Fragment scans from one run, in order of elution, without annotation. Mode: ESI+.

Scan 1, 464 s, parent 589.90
(81.14;48)
(89.94;53)
(103.80;43)
(106.73;47)
(125.92;44)
(130.22;45)
(136.04;53)
(163.33;56)
(173.54;400)
(187.21;45)
(327.58;64)
(334.76;47)
(401.57;48)
(497.19;56)
(553.82;81)
(589.90;999)

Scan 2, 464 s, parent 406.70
(83.51;40)
(86.18;48)
(94.16;999)
(95.16;67)
(96.10;46)
(97.20;56)
(99.14;46)
(146.84;45)
(146.85;58)
(173.54;61)
(210.32;52)
(406.59;63)
(406.63;60)
(406.66;149)
(406.70;306)

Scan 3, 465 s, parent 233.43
(54.23;21)
(58.40;22)
(66.62;21)
(97.95;25)
(108.07;175)
(111.19;22)
(116.19;21)
(120.64;22)
(120.83;24)
(152.10;55)
(157.36;23)
(167.41;21)
(170.13;43)
(173.30;28)
(173.54;150)
(173.55;130)
(176.31;90)
(192.37;39)
(193.17;33)
(233.35;26)
(233.40;26)
(233.43;999)

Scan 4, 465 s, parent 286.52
(95.18;138)
(97.20;85)
(140.25;351)
(158.27;999)
(286.52;80)

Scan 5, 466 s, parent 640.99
(89.15;42)
(136.20;797)
(137.20;52)
(173.54;52)
(325.56;55)
(386.64;60)
(460.75;44)
(478.78;999)
(479.78;324)
(640.99;975)

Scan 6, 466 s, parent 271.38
(62.67;33)
(63.77;38)
(67.10;37)
(81.40;32)
(107.19;36)
(109.21;52)
(121.51;36)
(125.34;38)
(152.20;35)
(157.65;35)
(173.54;213)
(228.32;91)
(243.35;119)
(256.34;72)
(271.38;999)
(271.44;69)

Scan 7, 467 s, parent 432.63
(97.20;142)
(125.22;48)
(136.20;42)
(161.23;359)
(173.54;94)
(235.34;999)
(236.35;101)
(253.37;401)
(432.67;41)
(432.70;64)

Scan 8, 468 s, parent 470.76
(133.22;63)
(173.54;57)
(173.55;204)
(215.34;999)
(216.35;90)
(259.41;111)
(273.44;54)
(303.48;94)
(341.96;41)
(347.55;64)
(435.69;188)
(436.70;77)
(453.72;83)
(470.76;68)

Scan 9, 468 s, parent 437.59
(67.88;59)
(69.97;53)
(73.67;55)
(75.21;57)
(85.87;57)
(90.57;65)
(93.72;71)
(108.73;58)
(133.43;58)
(137.98;66)
(155.73;65)
(165.53;61)
(173.54;236)
(173.55;188)
(188.21;65)
(195.78;64)
(221.30;161)
(231.04;58)
(239.80;83)
(267.13;60)
(401.57;110)
(437.59;999)
(437.65;168)
(437.68;66)

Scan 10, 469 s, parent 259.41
(55.11;371)
(57.09;177)
(67.12;160)
(69.10;80)
(79.13;105)
(83.17;243)
(93.16;85)
(97.20;828)
(107.19;293)
(125.22;999)
(135.21;141)
(153.24;136)
(171.27;277)
(185.30;108)
(189.30;297)
(203.33;456)
(259.41;624)

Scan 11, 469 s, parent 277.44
(67.12;103)
(69.10;82)
(83.17;247)
(93.16;140)
(97.20;905)
(107.19;329)
(125.22;999)
(135.21;213)
(146.85;64)
(153.24;190)
(170.10;97)
(171.27;259)
(185.30;177)
(189.30;254)
(203.33;676)
(214.13;258)
(214.15;46)
(227.35;319)
(232.16;42)
(237.17;79)
(245.38;175)
(259.41;654)
(277.47;160)

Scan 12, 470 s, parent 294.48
(97.20;407)
(107.19;192)
(125.22;643)
(135.21;173)
(153.24;123)
(161.93;52)
(173.54;243)
(189.30;146)
(203.33;812)
(208.38;78)
(214.02;53)
(223.74;61)
(227.35;248)
(234.42;94)
(241.01;58)
(245.38;88)
(259.41;851)
(262.32;54)
(294.46;121)
(294.50;999)
(294.53;75)

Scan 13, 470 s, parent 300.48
(80.99;54)
(97.16;84)
(99.14;144)
(108.02;49)
(121.22;108)
(137.23;140)
(173.55;113)
(181.27;86)
(187.30;96)
(205.33;223)
(207.31;132)
(225.34;181)
(229.35;87)
(247.38;160)
(265.41;999)
(280.76;55)
(283.43;399)
(300.45;520)
(300.49;177)

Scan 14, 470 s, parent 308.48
(59.11;91)
(81.15;34)
(84.88;21)
(86.18;512)
(91.02;24)
(99.14;30)
(101.16;108)
(103.05;21)
(120.90;27)
(123.20;29)
(137.20;34)
(145.25;28)
(159.97;24)
(173.54;116)
(189.31;33)
(195.28;291)
(197.80;29)
(201.50;28)
(231.19;22)
(272.74;25)
(290.50;80)
(308.48;999)
(308.53;281)
(308.56;46)

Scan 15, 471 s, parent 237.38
(81.15;33)
(85.11;32)
(93.16;80)
(95.14;34)
(107.19;35)
(109.17;63)
(117.14;10)
(121.18;73)
(127.10;20)
(131.22;54)
(135.21;69)
(137.20;72)
(148.82;10)
(150.11;21)
(155.12;13)
(159.27;216)
(163.24;90)
(171.89;11)
(173.15;43)
(173.55;50)
(177.22;19)
(177.30;55)
(181.27;147)
(191.18;25)
(196.19;13)
(219.36;92)
(237.38;999)

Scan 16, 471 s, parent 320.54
(62.03;37)
(134.23;43)
(143.84;31)
(156.13;34)
(163.98;35)
(173.54;258)
(176.24;66)
(176.84;32)
(219.27;73)
(260.37;37)
(260.46;42)
(260.53;39)
(270.45;58)
(279.37;425)
(279.49;39)
(280.37;54)
(288.48;402)
(289.49;50)
(302.03;37)
(302.47;140)
(302.51;297)
(320.50;285)
(320.54;999)

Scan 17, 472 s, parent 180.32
(56.49;52)
(57.00;177)
(57.02;507)
(57.99;110)
(68.67;50)
(73.01;102)
(78.82;52)
(89.58;50)
(91.04;95)
(98.09;90)
(99.06;108)
(102.96;58)
(110.17;206)
(112.08;62)
(113.22;58)
(114.08;630)
(114.44;57)
(115.09;67)
(117.09;331)
(118.58;55)
(120.20;383)
(132.11;126)
(140.13;142)
(142.62;56)
(146.84;61)
(146.84;86)
(146.85;77)
(162.29;54)
(173.54;80)
(173.55;90)
(180.24;62)
(180.28;125)
(180.32;999)

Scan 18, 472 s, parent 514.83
(89.15;87)
(133.22;67)
(173.54;75)
(215.34;999)
(216.35;132)
(259.41;154)
(303.48;91)
(347.55;57)
(479.76;224)
(480.77;104)
(497.79;84)
(498.79;46)
(514.83;80)

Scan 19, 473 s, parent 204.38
(55.04;52)
(56.74;47)
(60.34;50)
(65.86;49)
(72.53;49)
(81.02;53)
(85.23;51)
(96.60;54)
(103.45;57)
(132.21;61)
(135.25;67)
(160.27;77)
(173.54;138)
(177.96;47)
(204.30;142)
(204.34;293)
(204.38;999)

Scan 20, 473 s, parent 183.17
(57.00;166)
(59.99;163)
(67.83;50)
(69.93;48)
(73.01;267)
(73.14;46)
(91.04;84)
(95.18;102)
(97.16;132)
(99.14;105)
(105.17;94)
(106.11;42)
(110.99;63)
(114.08;999)
(119.09;715)
(119.20;64)
(120.31;49)
(123.20;220)
(125.18;189)
(132.11;581)
(137.23;135)
(141.18;50)
(141.23;56)
(142.12;579)
(155.14;416)
(160.13;199)
(162.98;42)
(165.25;152)
(173.54;187)
(183.28;105)
(183.37;147)

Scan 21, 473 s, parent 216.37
(55.11;87)
(69.14;199)
(81.15;130)
(93.16;207)
(95.18;81)
(97.16;84)
(97.20;136)
(121.22;363)
(138.26;93)
(139.25;323)
(149.24;96)
(156.29;130)
(166.29;137)
(173.54;113)
(184.32;999)
(216.39;184)

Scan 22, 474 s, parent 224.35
(57.00;48)
(58.12;130)
(60.14;72)
(73.01;74)
(79.13;172)
(91.14;106)
(93.16;639)
(95.14;58)
(114.08;651)
(119.17;69)
(121.18;259)
(132.11;334)
(142.10;220)
(155.14;228)
(156.13;47)
(160.13;305)
(165.22;371)
(173.54;26)
(178.13;35)
(179.17;31)
(183.17;203)
(201.17;44)
(224.35;999)

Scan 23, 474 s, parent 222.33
(58.12;411)
(59.13;67)
(67.22;29)
(91.14;232)
(107.16;44)
(110.96;31)
(112.08;261)
(113.08;27)
(118.16;91)
(119.17;348)
(129.24;31)
(130.11;50)
(132.99;30)
(135.18;231)
(140.10;141)
(141.10;63)
(153.15;32)
(158.13;61)
(162.26;29)
(163.20;208)
(173.54;81)
(178.30;313)
(181.30;40)
(183.06;31)
(194.35;46)
(200.78;29)
(204.38;111)
(210.11;30)
(222.33;999)
(222.37;230)
(222.41;182)

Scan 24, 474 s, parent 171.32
(55.11;231)
(57.13;36)
(72.12;821)
(83.17;235)
(89.16;622)
(130.22;42)
(130.29;74)
(149.12;67)
(171.32;999)
(171.36;385)

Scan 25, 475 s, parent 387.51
(64.01;57)
(109.21;64)
(120.09;50)
(128.93;51)
(162.22;133)
(173.54;326)
(193.11;61)
(222.30;154)
(234.31;170)
(235.32;70)
(309.41;150)
(310.39;378)
(337.43;999)
(338.41;195)
(338.43;138)
(369.49;122)
(370.47;465)
(371.48;120)
(387.52;85)
(387.62;241)
(387.65;178)

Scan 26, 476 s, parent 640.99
(136.20;916)
(137.20;57)
(173.54;59)
(173.55;152)
(386.64;48)
(478.78;999)
(479.78;290)
(640.99;983)

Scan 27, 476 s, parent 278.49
(136.25;31)
(149.17;69)
(151.21;40)
(164.31;79)
(166.25;118)
(170.10;42)
(173.55;27)
(201.25;192)
(214.13;84)
(218.38;41)
(218.41;44)
(219.27;583)
(246.43;193)
(260.42;36)
(260.46;26)
(278.45;31)
(278.49;999)
(278.52;43)

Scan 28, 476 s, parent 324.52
(59.11;353)
(101.16;174)
(103.18;999)
(115.19;77)
(124.24;45)
(129.18;227)
(138.26;41)
(161.28;146)
(173.55;67)
(187.28;464)
(209.36;44)
(324.57;283)

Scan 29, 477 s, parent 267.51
(89.15;40)
(93.16;40)
(95.18;55)
(99.14;50)
(107.19;51)
(135.21;53)
(163.27;52)
(165.30;323)
(173.55;59)
(207.34;40)
(227.35;59)
(249.40;49)
(249.48;857)
(267.39;67)
(267.47;151)
(267.51;999)

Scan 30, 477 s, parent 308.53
(59.11;78)
(81.15;12)
(83.88;9)
(95.18;15)
(95.88;9)
(98.03;9)
(101.16;13)
(111.92;10)
(123.20;12)
(137.20;14)
(173.54;32)
(204.06;9)
(248.45;19)
(273.46;13)
(276.47;206)
(277.47;23)
(288.95;9)
(290.50;70)
(291.48;26)
(308.49;27)
(308.53;999)
(308.56;26)

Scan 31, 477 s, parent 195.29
(69.07;293)
(85.19;107)
(89.15;111)
(107.19;69)
(114.08;52)
(125.22;226)
(153.24;999)
(173.54;78)
(195.28;45)
(195.30;266)
(195.38;86)

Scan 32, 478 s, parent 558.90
(89.15;122)
(173.54;62)
(173.55;99)
(215.34;999)
(216.35;163)
(259.41;161)
(303.48;140)
(347.55;79)
(523.83;186)
(524.84;103)
(541.86;77)
(558.91;118)

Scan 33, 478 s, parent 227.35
(55.07;65)
(55.99;77)
(69.07;97)
(79.13;171)
(81.15;181)
(93.16;313)
(95.18;352)
(107.19;284)
(119.09;57)
(120.09;138)
(121.22;180)
(125.22;241)
(126.14;51)
(135.25;500)
(142.12;49)
(143.13;72)
(145.25;328)
(153.24;928)
(163.27;839)
(164.10;57)
(164.13;60)
(167.27;183)
(181.30;159)
(182.13;56)
(195.29;999)
(227.35;838)
(227.39;147)

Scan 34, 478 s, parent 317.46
(78.00;26)
(107.16;25)
(173.54;90)
(201.88;26)
(243.39;35)
(257.38;72)
(271.41;618)
(272.42;103)
(289.44;143)
(299.44;300)
(317.44;43)
(317.46;999)
(317.54;143)
(317.57;29)

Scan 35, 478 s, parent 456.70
(87.13;83)
(257.38;333)
(258.39;54)
(285.41;271)
(286.41;48)
(303.43;615)
(304.44;109)
(394.59;381)
(395.60;96)
(411.64;151)
(412.64;29)
(421.63;40)
(422.62;86)
(439.66;244)
(440.66;50)
(456.70;999)

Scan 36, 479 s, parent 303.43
(173.54;136)
(209.09;70)
(229.36;276)
(257.38;999)
(258.39;68)
(259.40;50)
(285.41;190)
(303.43;266)
(303.51;229)
(303.54;61)

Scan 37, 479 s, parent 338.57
(288.48;181)
(320.54;999)
(321.54;127)
(338.57;150)

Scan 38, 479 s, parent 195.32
(69.07;215)
(73.01;76)
(85.19;98)
(89.15;230)
(91.04;46)
(93.16;42)
(107.19;87)
(110.07;41)
(114.08;259)
(125.22;223)
(132.11;109)
(133.22;57)
(138.20;51)
(153.24;999)
(154.28;55)
(155.14;117)
(173.54;60)
(195.28;116)
(195.30;240)
(195.32;85)
(195.38;270)

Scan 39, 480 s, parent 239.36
(93.16;161)
(95.18;119)
(97.16;149)
(109.21;172)
(113.05;65)
(118.99;60)
(123.20;124)
(133.23;461)
(151.17;55)
(151.26;205)
(161.26;563)
(173.54;364)
(175.29;135)
(179.28;986)
(193.31;125)
(203.31;999)
(221.34;659)
(239.36;479)
(239.45;120)

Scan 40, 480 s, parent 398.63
(76.09;53)
(81.15;76)
(85.10;51)
(85.11;83)
(87.13;116)
(109.21;89)
(111.15;82)
(127.20;94)
(127.24;366)
(129.18;109)
(163.27;70)
(173.54;201)
(173.55;82)
(201.35;999)
(202.35;74)
(219.38;353)
(237.78;61)
(349.55;72)
(363.54;87)
(398.62;88)
(398.69;108)

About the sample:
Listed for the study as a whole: Synechococcus, environmental samples
MS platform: Orbitrap ID-X
This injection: method: Orbitrap ID-X, positive mode, MS2; extract: PPL solid-phase extraction; material: algal extract
Project: DOM Interlab-LCMS 2021 - lab13
